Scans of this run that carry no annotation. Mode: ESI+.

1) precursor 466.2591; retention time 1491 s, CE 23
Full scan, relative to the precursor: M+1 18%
Large [above 33% of base peak]: 202.066,87.933,242.737,256.185,157.934,97.983,121.926,122.127

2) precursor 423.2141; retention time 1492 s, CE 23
Large [above 33% of base peak]: 202.089,183.889,255.197,136.142,105.086,249.223,252.777,178.991,60.915,193.906

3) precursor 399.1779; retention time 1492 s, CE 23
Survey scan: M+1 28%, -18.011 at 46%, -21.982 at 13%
Large [above 33% of base peak]: 399.178
Small [below 8%]: 74.880,310.668,239.891,255.937,238.121,121.031,267.887,221.045

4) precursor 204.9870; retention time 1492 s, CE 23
Large [above 33% of base peak]: 204.987
Medium [8-33%]: 88.978,72.030,50.940,64.010

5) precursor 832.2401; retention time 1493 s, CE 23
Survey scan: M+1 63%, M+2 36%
Large [above 33% of base peak]: 355.070
Medium [8-33%]: 299.062,415.038,202.089,503.105,239.095,359.027,281.051,295.103,221.085,769.951,807.796,244.111,237.863,480.771,564.025

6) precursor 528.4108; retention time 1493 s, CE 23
Large [above 33% of base peak]: 210.819,323.945,416.898,286.991

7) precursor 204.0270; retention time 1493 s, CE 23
Large [above 33% of base peak]: 204.027
Medium [8-33%]: 87.981,58.941,190.012

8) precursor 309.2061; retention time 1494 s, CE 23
Large [above 33% of base peak]: 177.856,80.930,159.151,148.058,112.891,207.191,85.958,62.090

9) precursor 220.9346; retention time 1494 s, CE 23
Large [above 33% of base peak]: 90.977,202.089
Medium [8-33%]: 120.144,167.831,63.996

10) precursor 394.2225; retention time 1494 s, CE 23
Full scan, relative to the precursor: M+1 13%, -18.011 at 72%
Large [above 33% of base peak]: 228.973,228.961,255.864,206.002,309.073,216.917,56.899,172.106,148.106,52.997

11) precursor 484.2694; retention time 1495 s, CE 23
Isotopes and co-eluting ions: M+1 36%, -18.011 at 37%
Large [above 33% of base peak]: 484.272
Medium [8-33%]: 228.961,329.281,94.929,389.113

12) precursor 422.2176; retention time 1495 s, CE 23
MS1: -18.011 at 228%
Large [above 33% of base peak]: 228.958,228.974,202.089,87.989,322.994,291.354,178.876,110.098

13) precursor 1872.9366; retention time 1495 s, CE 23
Large [above 33% of base peak]: 723.027,645.187,423.430,291.170,347.454,724.438,314.092

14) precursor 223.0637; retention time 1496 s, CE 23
Large [above 33% of base peak]: 223.064,202.089
Medium [8-33%]: 92.061,54.022,121.062,72.030,167.072

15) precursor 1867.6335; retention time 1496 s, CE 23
Large [above 33% of base peak]: 534.438,567.598,201.700,815.541,219.463,716.876,151.978

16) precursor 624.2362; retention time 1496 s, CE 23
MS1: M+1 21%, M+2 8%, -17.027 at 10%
Large [above 33% of base peak]: 228.972,228.957
Medium [8-33%]: 291.355,343.945,605.276,205.054

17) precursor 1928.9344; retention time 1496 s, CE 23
Large [above 33% of base peak]: 228.971,228.956,202.089
Medium [8-33%]: 599.238,187.304,151.480,247.003,247.593

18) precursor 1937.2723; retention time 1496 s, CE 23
Large [above 33% of base peak]: 777.600,156.030,886.142,270.032,757.236,1588.048,229.742,368.538,515.126,620.130

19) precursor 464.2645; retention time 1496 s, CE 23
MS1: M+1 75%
Large [above 33% of base peak]: 270.162,276.788,53.950,423.346,283.254

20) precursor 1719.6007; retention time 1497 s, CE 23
Large [above 33% of base peak]: 228.964
Medium [8-33%]: 1280.399,788.824,169.035,167.016,171.043

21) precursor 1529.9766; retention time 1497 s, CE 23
Large [above 33% of base peak]: 334.384,373.363,442.695,1215.333,1011.975,730.743,480.662,233.770

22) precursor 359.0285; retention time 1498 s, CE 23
Large [above 33% of base peak]: 131.170,89.955,89.996,73.936

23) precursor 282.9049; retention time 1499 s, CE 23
Large [above 33% of base peak]: 190.794,228.961,150.033,86.995,114.100,62.890,179.182,133.928,82.102

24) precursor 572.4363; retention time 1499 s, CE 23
Large [above 33% of base peak]: 202.066,202.089,539.679,228.965,89.021,499.891,88.978,232.050,63.077,63.906

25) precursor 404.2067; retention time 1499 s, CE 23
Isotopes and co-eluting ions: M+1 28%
Large [above 33% of base peak]: 202.089,371.456,228.969,383.764,122.048,52.988,149.902,245.018

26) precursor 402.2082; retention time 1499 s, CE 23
Large [above 33% of base peak]: 390.739,386.382,388.334,289.220,65.028

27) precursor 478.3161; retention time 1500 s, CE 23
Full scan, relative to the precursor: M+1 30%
Large [above 33% of base peak]: 228.966
Medium [8-33%]: 244.095,163.916,323.785,319.744,174.819

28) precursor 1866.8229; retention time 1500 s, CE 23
Large [above 33% of base peak]: 228.965,174.546,471.317

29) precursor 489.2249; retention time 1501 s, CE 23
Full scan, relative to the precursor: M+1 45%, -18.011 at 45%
Large [above 33% of base peak]: 489.224
Small [below 8%]: 319.692,453.504,83.093,252.181,64.050,96.979,81.959

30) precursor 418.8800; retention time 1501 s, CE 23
Large [above 33% of base peak]: 202.089,228.969,270.942,110.242,91.825,196.440,106.460,199.310,225.426,81.329,55.773,70.479

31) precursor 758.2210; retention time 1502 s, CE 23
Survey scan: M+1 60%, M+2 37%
Large [above 33% of base peak]: 299.062,429.089,503.107,355.070,415.036,202.078
Medium [8-33%]: 359.028,281.050,239.095,221.085,149.045,341.017,167.056,225.044,758.216
Small [below 8%]: 299.082,80.948,522.610,90.922,680.822,415.187,278.800,92.956,153.038,111.940

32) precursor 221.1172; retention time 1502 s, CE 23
Large [above 33% of base peak]: 221.117
Medium [8-33%]: 202.077,90.977

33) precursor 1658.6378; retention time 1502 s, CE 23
Large [above 33% of base peak]: 202.078
Medium [8-33%]: 228.965,221.685,538.383,176.202,162.817,1473.899,216.100,760.185,226.229

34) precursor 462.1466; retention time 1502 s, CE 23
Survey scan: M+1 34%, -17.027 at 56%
Large [above 33% of base peak]: 202.078,228.972,228.958
Medium [8-33%]: 214.014,99.993

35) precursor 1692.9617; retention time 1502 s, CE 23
Large [above 33% of base peak]: 202.078
Medium [8-33%]: 396.620,380.725,446.937,340.560,328.904,1065.436,783.248,346.994,218.809,311.355,333.923,155.492,373.074

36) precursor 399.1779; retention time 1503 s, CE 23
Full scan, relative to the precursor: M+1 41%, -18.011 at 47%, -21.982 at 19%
Large [above 33% of base peak]: 399.177
Small [below 8%]: 202.078,228.965,175.789,319.302,360.175,90.093,168.896,347.730

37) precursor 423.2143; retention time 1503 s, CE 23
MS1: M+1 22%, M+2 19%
Large [above 33% of base peak]: 423.214,202.079
Small [below 8%]: 271.812,54.006,92.921,154.181,203.082,66.893

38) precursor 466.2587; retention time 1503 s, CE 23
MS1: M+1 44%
Large [above 33% of base peak]: 202.078,228.965
Medium [8-33%]: 77.009,54.928,57.917,164.858,67.095,451.394,195.803,71.106,62.019,50.959

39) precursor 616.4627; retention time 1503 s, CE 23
Large [above 33% of base peak]: 202.078
Medium [8-33%]: 436.799,399.761,88.978,69.975,196.087

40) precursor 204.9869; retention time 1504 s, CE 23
Large [above 33% of base peak]: 204.987,202.078
Medium [8-33%]: 88.978,84.960,71.072,170.939,119.973

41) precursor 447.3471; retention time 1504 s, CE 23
Large [above 33% of base peak]: 202.078
Medium [8-33%]: 429.147,228.968,288.807,97.131,429.092,54.019,203.083,215.944

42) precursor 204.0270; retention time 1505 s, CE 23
Large [above 33% of base peak]: 204.027
Medium [8-33%]: 202.089,46.000,121.899

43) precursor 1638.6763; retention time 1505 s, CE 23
Large [above 33% of base peak]: 537.330,454.391,300.438,279.165,483.450,359.856,233.945,151.068,788.361,1568.214,159.219,461.795,310.848,494.698,158.889,188.602

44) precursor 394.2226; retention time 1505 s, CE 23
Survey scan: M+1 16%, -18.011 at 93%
Large [above 33% of base peak]: 228.965,351.014,222.188,169.863,245.898,138.967

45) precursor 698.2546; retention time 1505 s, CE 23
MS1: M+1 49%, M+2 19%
Large [above 33% of base peak]: 160.338,369.123,73.380,320.609,77.009,192.756,633.509,88.706,128.548,74.384

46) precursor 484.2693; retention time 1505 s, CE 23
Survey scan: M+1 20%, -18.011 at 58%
Large [above 33% of base peak]: 484.275,228.972,228.960,216.181,205.147,352.901,88.113,90.055,75.877

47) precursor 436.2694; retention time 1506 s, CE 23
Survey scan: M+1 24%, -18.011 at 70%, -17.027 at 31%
Large [above 33% of base peak]: 228.967,88.978,53.003,95.966,292.817,237.038,165.800,140.134,347.022

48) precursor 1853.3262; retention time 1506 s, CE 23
Large [above 33% of base peak]: 624.413,724.394,428.283,1030.929,443.911,449.683,811.686,205.594,424.897

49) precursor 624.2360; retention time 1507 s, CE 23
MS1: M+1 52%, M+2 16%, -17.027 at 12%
Large [above 33% of base peak]: 228.958,228.974,88.978,615.154,354.334
Medium [8-33%]: 155.038

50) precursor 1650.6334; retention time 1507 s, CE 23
Large [above 33% of base peak]: 228.965,202.089,467.376,1420.726,407.992,591.117,164.685,1190.979,342.004,319.282,499.019,383.917

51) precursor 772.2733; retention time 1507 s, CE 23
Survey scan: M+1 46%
Large [above 33% of base peak]: 88.944,228.962,259.257,80.948,229.831,422.395,185.225,276.040,156.948,90.111

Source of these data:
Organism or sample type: Homo sapiens
Mass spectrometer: Thermo Orbitrap Exploris 240
Sample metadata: time: 72 hours post infection; material: cultured fibroblast cells; treatment: HCMV infection (TB40/E-GFP); strain: HFF-hTERT fibroblasts; chromatography: Reversed phase; Phenomenex Kinetex C18 (100 x 2.1mm,2.6um)
Study: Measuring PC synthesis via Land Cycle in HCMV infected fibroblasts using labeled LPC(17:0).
